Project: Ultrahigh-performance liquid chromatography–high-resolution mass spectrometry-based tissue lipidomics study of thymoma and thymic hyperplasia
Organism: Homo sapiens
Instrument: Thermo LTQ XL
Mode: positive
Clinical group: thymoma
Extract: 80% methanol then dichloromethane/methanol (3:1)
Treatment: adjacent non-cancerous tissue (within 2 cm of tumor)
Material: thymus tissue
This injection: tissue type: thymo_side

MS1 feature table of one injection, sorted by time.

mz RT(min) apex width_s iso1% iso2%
905.762 15.34 1.4e4 34 - -
836.732 15.34 1.0e4 15 - -
808.701 15.34 6.5e3 43 - -
887.751 15.34 6.2e3 30 - -
135.003 15.34 3.6e3 19 - -
593.598 15.34 3.1e3 12 - -
813.654 15.34 2.9e3 16 - -
189.097 15.36 2.3e4 96 - -
930.774 15.36 1.5e4 32 - -
676.658 15.36 4.2e3 22 - -
715.583 15.36 3.6e3 12 - -
911.731 15.36 3.5e3 25 - -
841.689 15.36 3.2e3 11 - -
974.801 15.36 3.0e3 18 - -
763.663 15.37 1.4e4 16 - -
384.364 15.37 1.1e4 25 - -
878.743 15.37 6.9e3 29 - -
846.693 15.37 4.5e3 11 - -
767.613 15.37 4.2e3 13 - -
384.935 15.37 3.5e3 39 - -
1033.982 15.37 3.5e3 5 - -
904.759 15.39 2.5e4 31 - -
695.700 15.39 1.4e4 6 45 -
672.626 15.39 1.2e4 7 42 -
863.752 15.39 1.1e4 30 - -
790.700 15.39 5.9e3 10 - -
980.276 15.39 5.6e3 10 93 -
139.058 15.39 5.2e3 33 - -
161.071 15.39 4.8e3 118 - -
895.741 15.39 4.6e3 13 - -
837.736 15.39 4.4e3 38 - -
622.648 15.39 3.8e3 4 - -
632.632 15.40 1.1e4 8 - -
941.797 15.40 4.8e3 24 - -
618.387 15.40 3.8e3 9 - -
146.118 15.40 3.7e3 8 - -
891.705 15.40 3.4e3 21 - -
430.399 15.40 3.3e3 16 - -
698.629 15.40 3.2e3 14 - -
198.016 15.40 2.9e3 16 - -
762.660 15.42 3.0e4 15 - -
788.675 15.42 2.9e4 13 53 -
198.097 15.42 1.3e4 30 - -
893.719 15.42 1.1e4 31 61 -
338.329 15.42 9.1e3 10 - -
909.713 15.42 8.5e3 29 56 -
806.686 15.42 6.6e3 15 58 -
387.357 15.42 4.8e3 29 - -
307.055 15.42 4.3e3 21 - -
280.264 15.42 4.0e3 94 - -
241.560 15.42 3.7e3 8 - -
607.563 15.42 3.7e3 8 - -
300.202 15.42 3.1e3 24 - -
794.635 15.42 3.0e3 7 - -
914.780 15.44 2.8e4 22 64 -
137.046 15.44 2.2e4 306 - -
942.810 15.44 1.2e4 21 - -
843.729 15.44 1.1e4 14 - -
180.102 15.44 6.4e3 19 - -
172.064 15.44 6.0e3 9 - -
194.060 15.44 5.7e3 30 - -
879.746 15.44 5.0e3 32 - -
272.222 15.44 3.9e3 24 - -
922.747 15.44 3.7e3 5 - -
793.631 15.44 3.6e3 10 - -
920.736 15.44 3.5e3 16 - -
239.147 15.44 3.5e3 61 - -
774.270 15.44 3.3e3 14 - -
830.662 15.45 6.6e3 6 64 -
838.690 15.45 6.5e3 7 65 -
197.027 15.45 4.9e3 91 - -
768.669 15.45 4.2e3 14 - -
982.276 15.45 4.1e3 8 - -
102.131 15.45 3.6e3 10 - -
932.790 15.47 2.1e4 46 56 -
429.420 15.47 1.0e4 35 - -
812.674 15.47 8.3e3 7 - -
958.805 15.47 7.7e3 30 - -
699.595 15.47 5.3e3 18 - -
918.738 15.47 3.9e3 9 - -
645.429 15.47 3.5e3 9 - -
814.691 15.49 1.6e4 15 - -
906.775 15.49 1.5e4 51 61 -
486.470 15.49 7.1e3 86 - -
867.703 15.49 5.6e3 29 - -
284.331 15.49 3.0e3 15 - -
630.418 15.49 3.0e3 11 - -
862.748 15.50 1.7e4 37 - -
384.311 15.50 5.6e3 84 - -
832.700 15.50 3.3e3 10 - -
301.141 15.50 3.2e3 41 - -
883.678 15.50 3.1e3 8 - -
384.304 15.50 2.9e3 15 - -
917.798 15.52 2.3e4 38 - -
790.691 15.52 1.2e4 16 - -
198.097 15.52 1.2e4 10 - -
864.705 15.52 1.0e4 7 78 -
838.748 15.52 4.8e3 25 - -
386.360 15.52 4.4e3 8 - -
935.730 15.52 4.2e3 38 - -
938.778 15.52 3.6e3 18 - -
936.820 15.52 3.5e3 19 - -
764.637 15.52 3.1e3 9 - -
318.943 15.52 3.0e3 33 - -
391.273 15.52 3.0e3 11 - -
809.605 15.52 2.9e3 12 - -
186.149 15.52 2.9e3 7 - -
750.659 15.54 8.4e3 10 64 -
724.643 15.54 4.2e3 21 - -
429.240 15.54 2.9e3 7 - -
892.784 15.55 8.6e3 16 - -
943.813 15.55 6.3e3 26 - -
907.795 15.55 3.0e3 8 - -
916.795 15.57 3.9e4 39 - -
840.718 15.57 5.1e3 9 - -
133.105 15.57 3.8e3 39 - -
384.360 15.58 2.5e4 93 - -
664.659 15.58 6.4e3 11 - -
116.107 15.58 6.3e3 90 - -
890.721 15.58 5.1e3 10 - -
652.660 15.58 4.4e3 9 - -
880.757 15.58 3.5e3 23 - -
180.081 15.58 3.2e3 19 - -
204.123 15.58 2.9e3 9 - -
434.323 15.60 9.2e3 74 - -
910.696 15.60 3.7e3 9 - -
424.301 15.60 3.6e3 15 - -
428.384 15.62 7.2e3 74 - -
429.373 15.62 7.0e3 14 - -
429.434 15.62 6.7e3 25 - -
151.096 15.63 3.4e3 12 - -
796.701 15.63 3.2e3 17 - -
916.739 15.65 5.9e3 12 55 -
909.693 15.65 4.7e3 21 - -
799.838 15.65 4.4e3 6 - -
800.748 15.65 3.8e3 16 - -
429.342 15.65 3.2e3 13 - -
920.309 15.67 2.0e4 18 85 75
942.754 15.67 1.2e4 9 75 33
146.081 15.67 5.4e3 18 - -
937.747 15.67 5.4e3 15 - -
970.787 15.67 4.8e3 6 - -
648.561 15.67 4.4e3 44 - -
848.733 15.67 4.0e3 8 - -
802.689 15.67 3.1e3 15 - -
776.674 15.68 6.2e3 21 50 -
384.384 15.68 4.6e3 30 - -
664.455 15.68 4.0e3 29 - -
717.598 15.68 3.5e3 8 - -
102.132 15.68 3.0e3 11 - -
766.692 15.70 2.7e4 9 - -
198.095 15.70 1.2e4 5 - -
743.614 15.70 9.9e3 8 43 -
429.395 15.70 8.9e3 13 - -
992.768 15.70 8.6e3 4 80 -
385.341 15.70 6.7e3 8 - -
385.363 15.70 6.5e3 46 - -
429.440 15.70 5.8e3 23 - -
384.379 15.70 5.3e3 38 - -
301.126 15.70 5.0e3 50 - -
961.824 15.70 4.5e3 21 - -
1054.293 15.70 4.4e3 13 - -
942.826 15.70 3.5e3 8 - -
868.705 15.70 3.3e3 5 - -
117.102 15.70 3.1e3 22 - -
733.571 15.70 2.9e3 4 - -
230.175 15.72 1.5e4 49 - -
759.588 15.72 5.5e3 6 - -
1152.971 15.72 4.0e3 7 - -
172.076 15.72 3.2e3 11 - -
769.629 15.73 1.3e4 13 66 -
460.268 15.73 5.6e3 20 - -
339.336 15.73 4.8e3 10 - -
136.061 15.73 4.5e3 90 - -
384.384 15.73 3.8e3 20 - -
174.055 15.73 3.3e3 22 - -
385.365 15.73 3.0e3 6 - -
944.825 15.75 1.3e4 28 70 -
785.603 15.75 1.2e4 8 51 -
795.644 15.75 1.2e4 13 49 -
636.663 15.75 5.3e3 10 - -
330.264 15.75 4.5e3 63 - -
923.766 15.75 4.5e3 13 - -
1056.294 15.75 4.1e3 9 - -
505.435 15.75 3.6e3 9 - -
794.726 15.75 3.5e3 10 - -
876.766 15.75 3.4e3 21 - -
384.397 15.75 3.4e3 15 - -
163.133 15.75 3.2e3 13 - -
230.124 15.75 3.0e3 8 - -
818.722 15.76 3.7e4 11 46 -
866.780 15.76 1.0e4 22 - -
921.749 15.76 9.1e3 21 47 -
960.821 15.76 7.6e3 39 - -
272.938 15.76 6.0e3 52 - -
429.372 15.76 5.6e3 8 - -
429.454 15.76 5.2e3 5 - -
860.731 15.76 4.9e3 16 64 -
898.752 15.76 4.7e3 21 - -
486.472 15.76 4.3e3 7 - -
809.704 15.76 3.4e3 9 - -
198.096 15.78 1.2e4 7 - -
455.420 15.78 4.1e3 27 - -
362.151 15.78 3.7e3 22 - -
480.415 15.78 3.3e3 8 - -
943.767 15.78 3.1e3 13 - -
821.660 15.80 1.5e4 12 48 -
837.635 15.80 1.4e4 8 53 -
920.812 15.80 5.5e3 11 - -
131.118 15.80 4.3e3 6 - -
190.106 15.80 4.0e3 17 - -
212.149 15.80 3.7e3 31 - -
404.313 15.80 2.9e3 20 - -
811.620 15.81 8.5e3 12 65 -
834.718 15.81 6.7e3 15 57 -
161.071 15.81 4.2e3 29 - -
678.675 15.81 4.0e3 20 - -
978.787 15.81 3.6e3 4 - -
897.750 15.83 6.4e3 17 - -
726.658 15.83 5.5e3 20 64 -
820.728 15.83 5.3e3 10 - -
874.722 15.83 4.6e3 7 - -
618.420 15.83 3.1e3 5 - -
840.705 15.85 1.9e4 8 55 -
847.678 15.85 1.3e4 16 49 -
384.365 15.85 1.0e4 18 - -
869.719 15.85 8.7e3 10 42 -
911.707 15.85 8.6e3 23 78 -
769.639 15.85 6.5e3 7 - -
878.779 15.85 4.0e3 9 - -
256.176 15.85 3.8e3 15 - -
624.627 15.85 3.3e3 10 - -
866.722 15.86 2.7e4 10 51 -
324.217 15.86 9.3e3 78 - -
864.654 15.86 6.9e3 10 - -
969.772 15.86 4.6e3 6 - -
871.676 15.86 3.8e3 9 - -
1004.805 15.86 3.0e3 8 - -
895.734 15.88 1.7e4 17 55 -
429.416 15.88 1.0e4 65 - -
909.794 15.88 4.4e3 24 - -
144.080 15.88 3.0e3 9 - -
897.692 15.90 5.5e3 9 68 -
339.336 15.90 4.5e3 12 - -
961.825 15.90 3.3e3 5 - -
132.065 15.90 3.2e3 17 - -
384.403 15.90 3.0e3 13 - -
873.692 15.91 1.2e4 14 59 -
199.959 15.91 9.2e3 13 - -
863.650 15.91 7.6e3 13 - -
913.665 15.91 7.3e3 8 69 -
359.011 15.91 3.6e3 11 - -
193.974 15.91 3.5e3 18 - -
904.794 15.91 3.2e3 22 - -
752.675 15.93 1.7e4 16 44 20
885.671 15.93 9.8e3 11 45 -
357.319 15.93 3.9e3 23 - -
305.303 15.93 3.7e3 52 - -
908.748 15.94 3.6e4 15 60 25
915.682 15.94 2.6e4 10 62 -
923.709 15.94 5.7e3 15 - -
139.050 15.94 4.4e3 46 - -
151.096 15.94 3.2e3 13 - -
864.764 15.96 2.6e4 31 45 -
899.708 15.96 2.5e4 12 68 20
994.328 15.96 2.1e4 14 - -
776.747 15.96 1.5e4 5 36 -
104.070 15.96 1.2e4 46 - -
779.693 15.96 1.2e4 16 - -
889.667 15.96 1.1e4 14 59 -
383.335 15.96 5.9e3 10 - -
940.685 15.96 4.9e3 15 - -
100.075 15.96 4.8e3 62 - -
191.086 15.96 4.6e3 16 - -
384.389 15.96 3.8e3 10 - -
972.800 15.98 3.3e4 7 49 21
965.697 15.98 1.6e4 8 51 -
198.092 15.98 1.4e4 16 - -
949.723 15.98 1.1e4 8 69 -
1128.313 15.98 8.1e3 12 83 88
287.074 15.98 6.9e3 42 - -
939.682 15.98 4.9e3 17 - -
229.199 15.98 4.5e3 41 - -
901.645 15.98 4.2e3 14 65 -
828.776 15.98 4.2e3 7 - -
630.418 15.98 4.0e3 14 - -
618.420 15.98 3.9e3 5 - -
886.748 15.98 3.8e3 16 - -
802.763 15.99 2.6e4 7 56 16
804.706 15.99 1.3e4 22 - -
847.821 15.99 9.2e3 8 58 -
199.961 15.99 8.5e3 9 - -
119.089 15.99 4.8e3 25 - -
850.747 15.99 3.3e3 34 - -
995.329 16.01 2.3e4 14 86 54
778.690 16.01 2.1e4 21 - -
120.044 16.01 1.8e4 62 - -
968.768 16.01 1.2e4 6 61 -
994.784 16.01 1.1e4 7 65 -
429.459 16.01 6.4e3 14 - -
898.775 16.01 5.0e3 12 - -
135.003 16.01 5.0e3 42 - -
237.113 16.01 4.3e3 11 - -
307.055 16.01 4.2e3 19 - -
213.005 16.01 3.9e3 15 - -
488.394 16.02 3.3e3 11 - -
429.421 16.04 7.3e3 51 - -
805.710 16.04 6.7e3 25 - -
429.386 16.04 4.7e3 30 - -
1131.312 16.04 4.2e3 7 - -
384.294 16.04 3.5e3 12 - -
694.612 16.04 3.4e3 4 - -
300.202 16.04 3.1e3 15 - -
870.741 16.06 1.2e4 4 - -
429.373 16.06 7.3e3 11 - -
178.159 16.06 4.4e3 41 - -
284.295 16.06 3.4e3 23 - -
771.645 16.07 1.5e4 7 52 -
856.737 16.07 1.1e4 18 - -
134.987 16.07 7.2e3 23 - -
745.629 16.07 4.9e3 6 - -
966.302 16.07 4.2e3 4 - -
616.077 16.07 3.4e3 10 - -
764.571 16.07 3.2e3 21 - -
787.619 16.09 9.2e3 7 47 -
948.780 16.09 4.6e3 11 - -
445.400 16.09 4.5e3 122 - -
224.957 16.09 4.4e3 47 - -
1004.802 16.09 3.8e3 7 - -
951.736 16.09 3.7e3 6 - -
339.329 16.09 3.2e3 8 - -
906.752 16.11 5.3e3 11 83 -
997.803 16.11 3.8e3 14 100 -
429.379 16.11 3.1e3 9 - -
797.661 16.12 3.3e4 8 34 13
839.651 16.12 3.2e4 7 55 17
813.634 16.12 1.8e4 8 67 -
970.784 16.12 1.2e4 10 62 -
857.742 16.12 6.6e3 15 - -
1181.005 16.12 5.6e3 8 - -
1185.033 16.12 4.0e3 6 - -
280.264 16.12 3.8e3 33 - -
664.456 16.12 3.2e3 12 - -
795.710 16.14 6.5e3 8 - -
429.477 16.14 6.0e3 4 - -
837.734 16.14 3.7e3 6 - -
932.768 16.14 3.1e3 8 - -
385.339 16.15 7.8e3 30 - -
920.825 16.17 2.0e4 18 54 -
821.724 16.17 9.1e3 11 - -
138.091 16.17 5.1e3 47 - -
294.982 16.17 4.2e3 19 - -
237.112 16.17 3.8e3 19 - -
331.340 16.17 3.6e3 40 - -
283.839 16.17 3.1e3 15 - -
830.722 16.19 1.3e4 18 70 -
330.264 16.19 4.7e3 26 - -
980.800 16.19 4.4e3 10 93 -
847.741 16.20 1.2e4 8 - -
897.724 16.20 1.1e4 4 - -
199.965 16.20 1.0e4 5 - -
946.840 16.20 8.9e3 44 72 -
996.798 16.20 6.7e3 12 - -
895.812 16.20 5.2e3 34 - -
720.552 16.20 5.0e3 27 - -
158.081 16.20 4.3e3 38 - -
450.318 16.20 4.1e3 16 - -
948.857 16.20 3.9e3 14 - -
933.773 16.20 3.7e3 10 - -
201.008 16.20 3.3e3 7 - -
1068.346 16.22 1.6e4 11 90 86
867.784 16.22 5.9e3 13 - -
938.815 16.22 5.8e3 13 - -
1006.817 16.22 5.7e3 12 47 -
224.196 16.22 5.7e3 8 - -
384.314 16.22 4.8e3 39 - -
283.548 16.22 3.7e3 9 - -
803.773 16.22 3.6e3 7 - -
748.717 16.22 3.2e3 8 - -
172.076 16.22 3.1e3 9 - -
224.446 16.22 3.0e3 9 - -
102.757 16.23 2.2e4 6 - -
897.804 16.23 1.9e4 11 - -
912.775 16.23 5.1e3 9 - -
682.485 16.23 5.0e3 21 - -
217.692 16.23 4.4e3 10 - -
904.759 16.23 3.9e3 8 - -
389.396 16.23 3.3e3 27 - -
105.200 16.25 3.6e4 6 - -
951.738 16.25 2.0e4 7 71 -
967.713 16.25 1.9e4 10 49 -
896.729 16.25 1.9e4 9 64 -
198.088 16.25 1.9e4 13 - -
105.312 16.25 1.8e4 5 - -
896.716 16.25 1.3e4 3 - -
816.716 16.25 8.8e3 8 - -
799.840 16.25 6.5e3 19 - -
896.857 16.25 5.6e3 5 - -
339.336 16.25 4.8e3 10 - -
228.990 16.25 4.5e3 60 - -
